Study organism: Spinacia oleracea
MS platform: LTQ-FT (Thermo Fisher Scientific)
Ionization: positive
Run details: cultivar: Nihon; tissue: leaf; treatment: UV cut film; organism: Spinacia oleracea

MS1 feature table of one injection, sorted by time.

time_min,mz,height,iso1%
16.31,425.267,9.6e3,-
16.31,236.183,8.7e3,-
16.31,460.705,8.2e3,-
16.34,1105.709,8.0e3,-
16.37,614.267,1.4e4,-
16.37,541.685,9.1e3,-
16.40,541.485,1.4e4,-
16.44,308.001,8.4e3,-
16.47,518.877,8.4e3,-
16.47,518.676,8.2e3,-
16.53,691.033,8.9e3,-
16.53,552.833,8.5e3,-
16.55,717.253,2.8e4,92
16.55,552.853,1.2e4,-
16.55,1382.085,9.4e3,-
16.55,502.592,9.2e3,-
16.55,425.273,8.0e3,-
16.55,308.001,7.8e3,-
16.55,459.209,7.8e3,-
16.58,717.503,2.8e4,73
16.61,229.155,8.8e3,-
16.65,425.277,8.0e3,-
16.68,236.184,1.7e4,14
16.68,229.155,8.4e3,-
16.71,1105.707,9.1e3,-
16.71,394.907,8.7e3,-
16.74,614.294,1.4e4,-
16.74,691.082,1.4e4,-
16.74,789.804,1.2e4,-
16.74,780.287,1.2e4,-
16.74,552.866,1.0e4,-
16.74,474.218,8.7e3,-
16.77,951.262,2.0e4,-
16.77,325.150,1.2e4,-
16.83,346.495,2.3e4,-
16.83,594.242,1.7e4,-
16.83,614.286,1.7e4,-
16.83,691.071,1.7e4,-
16.83,552.860,1.4e4,-
16.83,789.792,1.3e4,-
16.83,609.065,1.2e4,-
16.83,394.903,1.1e4,-
16.83,541.282,1.1e4,-
16.83,502.601,1.0e4,-
16.83,1382.111,1.0e4,-
16.83,921.416,9.8e3,-
16.83,460.718,9.5e3,-
16.83,381.036,8.0e3,-
16.89,309.998,8.7e3,-
16.92,805.353,2.2e4,81
16.92,336.817,2.1e4,69
16.92,786.166,2.1e4,-
16.92,312.156,9.7e3,-
16.92,518.738,9.6e3,-
16.94,298.097,2.9e4,-
16.94,552.843,1.4e4,-
16.94,805.187,1.1e4,152
16.94,394.890,1.0e4,-
16.94,502.586,9.8e3,-
16.94,699.744,9.6e3,51
16.94,425.257,7.8e3,-
16.97,255.091,3.1e4,-
16.97,614.270,1.9e4,-
16.97,509.174,1.4e4,-
16.97,812.421,1.0e4,-
16.97,425.265,9.2e3,-
16.97,460.703,9.1e3,-
17.00,541.281,1.1e4,-
17.03,413.142,1.5e4,-
17.03,460.712,8.9e3,-
17.09,802.688,9.9e3,89
17.09,803.356,8.7e3,-
17.12,1105.694,1.0e4,-
17.19,803.021,1.1e4,-
17.22,385.186,2.7e4,-
17.22,921.394,8.8e3,-
17.22,308.001,8.7e3,-
17.25,509.174,1.6e4,-
17.25,255.592,1.0e4,-
17.27,614.241,1.3e4,-
17.27,614.232,9.8e3,-
17.34,819.220,2.9e4,-
17.34,339.129,1.1e4,-
17.37,309.998,1.0e4,-
17.40,547.287,3.1e4,134
17.40,547.452,1.8e4,137
17.40,552.837,1.4e4,-
17.40,425.263,1.1e4,-
17.40,460.699,1.0e4,-
17.40,502.581,1.0e4,-
17.42,657.146,2.6e4,-
17.42,447.190,2.4e4,-
17.42,352.139,1.8e4,-
17.42,691.034,1.8e4,-
17.42,614.256,1.7e4,-
17.42,656.544,1.7e4,53
17.42,614.243,1.5e4,-
17.42,691.019,1.5e4,-
17.42,552.822,1.4e4,-
17.42,789.745,1.2e4,-
17.42,308.472,1.1e4,-
17.42,394.878,1.1e4,-
17.42,425.252,1.1e4,-
17.42,394.887,9.9e3,-
17.42,394.884,9.1e3,-
17.42,502.575,8.9e3,-
17.42,460.691,8.4e3,-
17.42,368.554,8.3e3,-
17.45,780.288,1.7e4,-
17.45,236.184,1.6e4,-
17.45,789.774,1.6e4,-
17.45,502.584,1.3e4,-
17.45,657.345,1.0e4,-
17.48,691.046,2.0e4,-
17.48,552.842,1.9e4,-
17.48,551.854,9.1e3,-
17.51,1062.471,2.5e4,83
17.51,350.117,2.1e4,-
17.53,708.649,2.2e4,85
17.53,691.058,1.9e4,-
17.53,605.283,1.9e4,-
17.53,614.274,1.9e4,-
17.53,552.853,1.6e4,-
17.53,541.282,1.2e4,-
17.53,394.897,1.2e4,-
17.53,921.409,1.0e4,-
17.53,521.203,9.9e3,-
17.53,460.714,9.3e3,-
17.56,246.124,2.4e4,-
17.56,789.785,1.3e4,-
17.56,812.419,1.1e4,-
17.59,350.117,2.2e4,-
17.59,691.070,2.0e4,-
17.59,394.904,1.2e4,-
17.59,206.100,1.1e4,-
17.59,368.577,7.9e3,-
17.62,614.266,2.2e4,-
17.62,789.767,1.7e4,-
17.62,460.705,1.3e4,-
17.64,791.394,2.8e4,56
17.64,633.500,1.7e4,-
17.64,593.199,1.5e4,-
17.64,502.579,9.2e3,-
17.64,308.001,8.9e3,-
17.64,215.842,8.1e3,-
17.64,179.868,7.8e3,-
17.67,552.861,1.5e4,-
17.67,502.601,1.3e4,-
17.67,205.096,1.3e4,-
17.67,316.758,1.2e4,-
17.67,211.176,1.1e4,-
17.67,1382.095,9.8e3,-
17.67,316.858,8.8e3,-
17.70,1123.682,1.3e4,-
17.70,389.108,9.9e3,-
17.70,425.260,9.4e3,-
17.70,460.699,9.2e3,-
17.70,406.135,7.9e3,-
17.73,503.215,2.0e4,-
17.76,614.287,1.8e4,-
17.76,236.184,1.6e4,-
17.79,386.202,1.5e4,-
17.82,309.998,9.0e3,-
17.88,473.202,1.2e4,-
17.88,812.419,8.5e3,-
17.91,1095.479,1.2e4,-
17.91,1095.078,8.0e3,-
17.95,1095.278,1.6e4,-
17.95,1095.679,1.3e4,-
17.95,789.751,1.0e4,-
17.95,1095.876,9.9e3,-
17.95,614.243,8.6e3,-
17.95,691.024,8.5e3,-
17.98,550.178,1.2e4,-
18.01,791.044,2.7e4,150
18.01,236.184,1.7e4,-
18.04,1135.325,1.2e4,56
18.04,1382.048,1.0e4,-
18.04,308.001,8.3e3,-
18.07,614.267,1.5e4,-
18.07,236.183,1.2e4,-
18.07,642.222,1.2e4,-
18.10,552.841,1.3e4,-
18.19,288.135,2.0e4,-
18.19,1124.685,1.0e4,-
18.22,645.251,3.0e4,32
18.22,425.268,9.9e3,-
18.29,268.082,8.8e3,-
18.32,945.356,2.3e4,137
18.32,674.142,1.5e4,-
18.32,674.343,1.4e4,-
18.35,1054.053,9.9e3,109
18.38,457.112,2.9e4,17
18.38,540.948,2.5e4,-
18.38,552.863,1.1e4,-
18.38,1120.732,9.3e3,29
18.41,951.263,1.1e4,-
18.41,381.036,9.3e3,-
18.44,266.233,8.2e3,-
18.47,440.149,2.2e4,-
18.47,541.282,1.0e4,-
18.50,818.272,1.4e4,-
18.50,591.172,1.3e4,-
18.50,308.001,9.8e3,-
18.53,691.034,1.6e4,-
18.53,789.754,1.2e4,-
18.53,551.854,8.2e3,-
18.53,921.376,8.0e3,-
18.55,789.781,2.8e4,-
18.55,552.850,2.5e4,-
18.55,165.742,1.7e4,-
18.55,341.828,1.6e4,-
18.55,539.599,1.1e4,-
18.58,170.582,3.0e4,-
18.58,921.385,2.6e4,-
18.58,502.582,2.5e4,-
18.58,332.152,2.5e4,60
18.58,425.263,2.2e4,-
18.58,394.889,2.1e4,-
18.58,1105.647,2.0e4,-
18.58,460.701,2.0e4,82
18.58,614.257,2.0e4,-
18.58,425.258,1.6e4,-
18.58,552.832,1.5e4,-
18.58,236.183,1.4e4,-
18.58,425.272,1.4e4,-
18.58,368.561,1.3e4,-
18.58,368.565,1.2e4,-
18.58,331.817,1.2e4,-
18.58,269.796,1.2e4,-
18.58,345.529,1.1e4,-
18.58,215.845,8.3e3,-
18.58,359.726,8.2e3,-
18.58,691.010,8.0e3,-
18.58,179.866,7.8e3,-
18.60,811.920,3.0e4,-
18.60,789.790,2.9e4,-
18.60,502.599,2.1e4,-
18.60,394.905,1.8e4,-
18.60,460.712,1.6e4,-
18.60,539.607,1.5e4,-
18.60,298.109,1.4e4,-
18.60,607.910,9.7e3,-
18.60,811.390,7.8e3,-
18.60,475.218,7.8e3,-
18.63,573.314,2.3e4,33
18.65,377.042,2.7e4,-
18.65,350.117,2.4e4,21
18.65,804.293,1.3e4,-
18.65,801.246,1.0e4,-
18.71,502.585,1.6e4,-
18.74,1382.064,2.9e4,-
18.74,614.262,2.9e4,-
18.74,699.860,2.4e4,-
18.74,789.758,2.3e4,-
18.74,269.800,2.1e4,-
18.74,394.883,1.6e4,-
18.74,425.285,1.5e4,-
18.74,552.866,1.4e4,-
18.74,368.565,1.4e4,-
18.74,524.534,1.3e4,-
18.74,565.251,1.3e4,-
18.74,394.878,1.3e4,-
18.74,345.539,1.2e4,-
18.74,502.607,1.1e4,-
18.74,309.998,1.1e4,-
18.74,368.559,1.0e4,-
18.74,127.334,8.8e3,-
18.76,786.794,2.9e4,64
18.76,1236.805,2.7e4,-
18.76,1049.442,2.7e4,-
18.76,786.542,2.7e4,133
18.76,1237.475,2.6e4,-
18.76,460.717,2.5e4,-
18.76,539.597,2.4e4,-
18.76,700.110,2.3e4,-
18.76,394.901,2.3e4,-
18.76,359.737,2.3e4,-
18.76,524.207,2.1e4,-
18.76,349.573,2.1e4,-
18.76,359.733,2.1e4,-
18.76,269.802,2.0e4,-
18.76,394.897,2.0e4,-
18.76,269.804,2.0e4,-
18.76,800.021,1.8e4,-
18.76,359.741,1.8e4,-
18.76,215.842,1.7e4,-
18.76,215.841,1.7e4,-
18.76,179.868,1.5e4,-
18.76,349.470,1.5e4,-
18.76,215.844,1.4e4,-
18.76,154.173,1.4e4,-
18.76,154.174,1.3e4,-
18.76,539.579,1.2e4,-
18.76,1048.798,1.1e4,-
18.76,325.211,1.0e4,-
18.76,345.536,1.0e4,-
18.76,134.902,1.0e4,-
18.76,325.214,9.6e3,-
18.79,425.267,3.1e4,-
18.79,1105.667,3.0e4,-
18.79,460.706,2.8e4,-
18.79,368.568,2.4e4,-
18.79,1048.627,1.8e4,116
18.79,539.589,1.7e4,-
18.79,359.729,1.6e4,-
18.79,345.531,1.5e4,-
18.79,179.869,1.4e4,-
18.79,349.461,1.2e4,-
18.82,826.362,1.6e4,-
18.82,344.134,1.3e4,-
18.82,812.415,1.0e4,-
18.85,1087.396,2.1e4,-
18.85,1086.730,1.2e4,-
18.85,381.036,9.2e3,-
18.88,1140.659,9.8e3,-
18.96,540.613,3.0e4,-
18.96,626.214,1.5e4,-
18.96,308.001,1.0e4,-
18.99,471.187,2.2e4,35
18.99,691.033,1.3e4,-
18.99,528.279,9.3e3,-
19.02,648.254,3.1e4,-
19.02,631.228,2.3e4,-
19.02,1173.082,2.1e4,-
19.02,782.056,1.3e4,104
19.02,483.198,9.6e3,-
19.05,691.066,1.7e4,-
19.05,614.282,1.7e4,-
19.05,406.165,1.3e4,-
19.05,552.855,1.2e4,-
19.05,460.714,8.5e3,-
19.05,502.597,8.2e3,-
19.08,1118.727,3.1e4,74
19.08,1124.685,8.3e3,61
19.11,394.893,1.3e4,-
19.11,368.570,7.9e3,-
19.14,614.857,2.4e4,59
19.14,309.998,9.5e3,-
19.17,951.265,1.6e4,47
19.17,394.871,9.2e3,-
19.17,598.753,8.0e3,-
19.20,1000.703,2.5e4,-
19.20,1001.037,2.1e4,-
19.20,598.466,1.4e4,-
19.20,691.013,1.4e4,-
19.20,551.353,1.1e4,-
19.20,502.568,9.4e3,-
19.23,1148.760,2.9e4,-
19.23,552.830,2.9e4,-
19.23,789.750,2.7e4,-
19.23,1105.635,2.1e4,-
19.23,697.877,1.9e4,92
19.23,394.882,1.8e4,-
19.23,921.370,1.8e4,-
19.23,502.576,1.8e4,-
19.23,460.694,1.8e4,-
19.23,698.044,1.7e4,-
19.23,598.610,1.5e4,-
19.23,359.730,1.2e4,-
19.23,698.378,1.0e4,-
19.26,521.708,2.5e4,-
19.26,782.792,2.3e4,-
19.26,921.390,2.0e4,-
19.26,783.045,2.0e4,-
19.26,598.324,1.9e4,-
19.26,1043.963,1.7e4,-
19.26,1043.443,1.7e4,-
19.26,1043.296,1.6e4,-
19.26,539.595,1.6e4,-
19.26,269.799,1.5e4,-
19.26,460.707,1.4e4,-
19.26,269.802,1.4e4,-
19.26,594.695,1.4e4,-
19.26,215.843,1.4e4,-
19.26,1043.776,1.4e4,-
19.26,215.842,1.3e4,-
19.26,154.173,1.0e4,-
19.26,539.586,1.0e4,-
19.26,179.869,9.7e3,-
19.26,179.869,9.2e3,-
19.26,345.522,8.1e3,-
19.29,614.243,3.1e4,-
19.29,1231.808,2.7e4,-
19.29,552.818,2.5e4,-
19.29,594.898,2.3e4,-
19.29,1105.734,2.0e4,-
19.29,425.247,1.8e4,-
19.29,394.876,1.8e4,-
19.29,751.247,1.7e4,-
19.29,989.039,1.6e4,-
19.29,502.563,1.5e4,-
19.29,368.551,1.5e4,-
19.29,539.601,1.3e4,-
19.29,215.841,1.1e4,-
19.29,595.097,1.0e4,-
19.29,345.516,9.8e3,-
19.29,1150.104,9.1e3,-
19.32,425.257,1.7e4,-
19.32,368.557,1.3e4,-
